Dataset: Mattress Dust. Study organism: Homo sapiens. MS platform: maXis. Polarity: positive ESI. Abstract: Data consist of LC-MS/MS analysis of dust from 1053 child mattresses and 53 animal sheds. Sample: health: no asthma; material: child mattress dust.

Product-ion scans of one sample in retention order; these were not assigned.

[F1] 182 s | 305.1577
194.084 [20]
195.092 [13]
226.078 [9]
227.080 [8]
275.049 [9]
281.022 [5]
303.025 [6]
305.158 [100]

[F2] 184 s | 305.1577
184.016 [4]
193.025 [5]
193.075 [7]
194.081 [13]
195.094 [5]
226.073 [10]
275.050 [18]
284.048 [4]
303.026 [10]
305.158 [100]

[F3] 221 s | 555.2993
166.085 [4]
555.299 [100]

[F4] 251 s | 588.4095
588.408 [100]

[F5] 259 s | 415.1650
153.020 [9]
183.031 [5]
189.045 [7]
209.048 [42]
227.059 [97]
228.062 [15]
245.069 [100]
246.072 [11]
263.080 [44]
415.163 [11]

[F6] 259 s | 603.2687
227.060 [45]
228.062 [7]
245.070 [54]
246.072 [7]
263.080 [38]
264.085 [6]
415.164 [100]
416.169 [27]
417.168 [9]
433.172 [7]

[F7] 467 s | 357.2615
102.053 [4]
130.049 [10]
148.060 [10]
296.295 [16]
297.294 [5]
298.304 [4]
357.261 [100]

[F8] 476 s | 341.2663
102.088 [39]
120.101 [94]
268.296 [25]
296.296 [100]
300.327 [63]

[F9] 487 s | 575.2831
133.084 [4]
233.185 [5]
239.083 [5]
455.332 [11]
495.314 [6]
575.282 [100]

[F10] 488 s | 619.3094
499.358 [8]
500.355 [3]
617.378 [4]
619.309 [100]

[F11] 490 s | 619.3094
499.359 [8]
617.362 [2]
619.309 [100]

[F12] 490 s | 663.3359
543.386 [4]
661.389 [1]
663.335 [100]

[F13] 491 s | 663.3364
543.386 [6]
544.394 [3]
561.390 [1]
563.400 [2]
663.335 [100]

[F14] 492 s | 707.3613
587.416 [5]
605.426 [3]
607.430 [4]
707.361 [100]

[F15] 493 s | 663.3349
543.382 [4]
663.334 [100]

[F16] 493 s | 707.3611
587.420 [3]
605.418 [3]
606.420 [4]
607.433 [4]
707.361 [100]

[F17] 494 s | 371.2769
120.100 [4]
283.261 [7]
371.275 [100]

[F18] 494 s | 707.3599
587.411 [5]
607.435 [4]
707.359 [100]

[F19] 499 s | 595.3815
517.364 [4]
595.381 [100]

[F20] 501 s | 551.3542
287.144 [2]
551.355 [100]

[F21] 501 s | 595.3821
595.262 [4]
595.381 [100]

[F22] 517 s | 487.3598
119.083 [3]
149.092 [3]
291.227 [2]
487.361 [100]

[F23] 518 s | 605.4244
261.220 [1]
605.424 [100]

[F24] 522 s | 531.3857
531.385 [100]

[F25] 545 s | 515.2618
142.936 [12]
395.316 [9]
435.311 [6]
513.360 [5]
515.262 [100]

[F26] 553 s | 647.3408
133.085 [2]
283.262 [3]
527.386 [4]
528.385 [4]
567.389 [2]
647.341 [100]

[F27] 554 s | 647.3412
283.262 [4]
527.393 [7]
567.381 [3]
647.340 [100]

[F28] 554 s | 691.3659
571.416 [4]
691.368 [100]

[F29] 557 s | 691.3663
571.414 [4]
572.402 [4]
691.365 [100]

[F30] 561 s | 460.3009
133.085 [8]
144.075 [8]
177.116 [12]
458.355 [10]
460.301 [100]

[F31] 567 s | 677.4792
119.087 [5]
677.480 [100]

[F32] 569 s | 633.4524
119.084 [4]
633.454 [100]

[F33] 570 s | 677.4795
283.263 [4]
677.480 [100]

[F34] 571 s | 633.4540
119.084 [7]
633.453 [100]

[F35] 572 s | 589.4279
589.429 [100]

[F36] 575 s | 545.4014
187.129 [2]
545.401 [100]

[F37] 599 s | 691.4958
199.090 [3]
691.495 [100]

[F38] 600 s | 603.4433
603.343 [21]
603.445 [100]

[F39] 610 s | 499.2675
142.938 [7]
419.310 [5]
499.269 [100]

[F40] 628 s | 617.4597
617.459 [100]

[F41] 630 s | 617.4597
617.460 [100]

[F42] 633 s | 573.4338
573.434 [100]

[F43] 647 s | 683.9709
88.030 [79]
133.084 [71]
166.087 [48]
177.111 [100]
188.103 [74]
333.183 [60]
377.213 [46]

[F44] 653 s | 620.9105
144.075 [15]
177.115 [13]
377.226 [10]
620.910 [100]

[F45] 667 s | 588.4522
587.450 [100]
588.451 [41]

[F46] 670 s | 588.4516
587.450 [100]
588.448 [30]

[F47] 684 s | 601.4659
601.467 [100]

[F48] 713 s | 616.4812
615.480 [100]
616.483 [35]

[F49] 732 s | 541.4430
539.429 [10]
541.442 [100]

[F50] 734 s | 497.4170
270.317 [3]
311.291 [4]
494.565 [12]
495.567 [10]
497.415 [100]
